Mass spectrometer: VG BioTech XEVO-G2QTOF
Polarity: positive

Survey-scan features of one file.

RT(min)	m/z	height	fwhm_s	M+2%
3.59	803.191	1.2e2	3	-
3.60	219.105	1.7e2	5	-
3.60	137.058	1.7e2	3	-
3.60	205.085	1.2e2	4	-
3.62	401.164	2.7e2	4	-
3.62	325.143	2.7e2	4	-
3.62	503.194	2.6e2	4	-
3.62	209.153	1.9e2	8	-
3.62	323.130	1.6e2	4	-
3.62	130.049	1.5e2	5	-
3.62	149.932	1.3e2	5	-
3.62	147.928	1.2e2	4	-
3.62	165.088	1.2e2	5	-
3.62	202.947	1.1e2	5	-
3.65	429.618	1.6e2	3	-
3.65	493.584	3.8e2	3	-
3.65	494.584	2.4e2	4	-
3.65	936.261	2.0e2	2	-
3.65	434.203	1.6e2	2	-
3.65	852.284	1.5e2	3	-
3.65	959.216	1.4e2	3	-
3.65	450.115	1.2e2	3	-
3.66	430.102	1.3e2	4	-
3.67	183.137	1.6e2	5	-
3.67	308.087	1.2e2	5	-
3.67	479.180	1.1e2	2	-
3.67	534.197	1.8e2	4	-
3.67	130.962	1.8e2	7	-
3.67	212.118	1.6e2	5	-
3.67	182.981	1.2e2	6	-
3.68	171.991	1.7e2	7	-
3.68	666.218	1.6e2	3	-
3.69	636.249	3.9e2	3	-
3.69	210.147	2.5e2	4	-
3.69	936.245	2.4e2	3	-
3.69	455.135	2.0e2	3	-
3.69	494.083	1.2e2	4	-
3.70	853.303	1.1e2	9	-
3.71	387.199	1.5e2	3	-
3.71	518.632	1.5e2	2	-
3.71	183.104	1.2e2	5	-
3.72	549.176	2.8e2	6	-
3.73	527.617	2.9e2	5	-
3.73	391.082	2.1e2	5	-
3.73	834.278	1.8e2	4	-
3.73	373.066	1.4e2	4	-
3.74	705.228	3.0e2	3	-
3.74	393.071	2.6e2	3	-
3.74	242.177	2.2e2	4	-
3.74	935.282	2.0e2	7	-
3.74	816.260	1.3e2	5	-
3.74	506.114	1.3e2	5	-
3.77	207.134	3.0e2	6	-
3.77	148.059	1.8e2	3	-
3.77	111.022	1.3e2	8	-
3.77	113.961	1.2e2	6	-
3.78	235.177	1.6e2	4	-
3.79	384.161	2.4e2	4	-
3.79	379.053	1.7e2	3	-
3.79	145.047	1.2e2	5	-
3.79	153.130	1.2e2	14	-
3.79	137.093	1.2e2	9	-
3.82	153.126	2.0e2	7	-
3.82	837.297	1.4e2	4	-
3.83	533.258	3.4e2	3	-
3.83	651.230	3.2e2	3	-
3.83	112.017	1.6e2	6	-
3.83	213.112	1.4e2	5	-
3.84	283.055	3.6e2	3	-
3.84	404.188	1.9e2	3	-
3.84	179.105	1.3e2	10	-
3.85	645.183	2.7e2	5	-
3.85	154.991	2.0e2	14	-
3.85	549.158	1.4e2	3	-
3.86	325.069	4.1e2	6	-
3.86	607.145	3.0e2	2	-
3.86	934.257	2.0e2	4	-
3.86	518.146	1.5e2	4	-
3.86	89.507	1.2e2	11	-
3.87	387.201	2.9e2	6	-
3.87	425.148	1.8e2	5	-
3.87	189.125	1.4e2	5	-
3.87	836.291	1.2e2	5	-
3.87	645.196	1.2e2	8	-
3.87	365.137	2.2e2	6	-
3.87	189.129	2.0e2	8	-
3.87	425.157	1.9e2	5	-
3.87	128.953	1.9e2	6	-
3.87	171.991	1.3e2	12	-
3.90	182.984	2.5e2	6	-
3.90	632.206	2.1e2	6	-
3.90	143.042	1.2e2	10	-
3.91	407.069	3.3e2	4	-
3.93	449.113	2.9e2	6	-
3.93	533.126	2.2e2	4	-
3.93	188.961	1.2e2	8	-
3.94	223.131	2.6e2	5	-
3.94	839.293	1.5e2	4	-
3.94	148.059	1.2e2	8	-
3.95	974.272	2.8e2	3	-
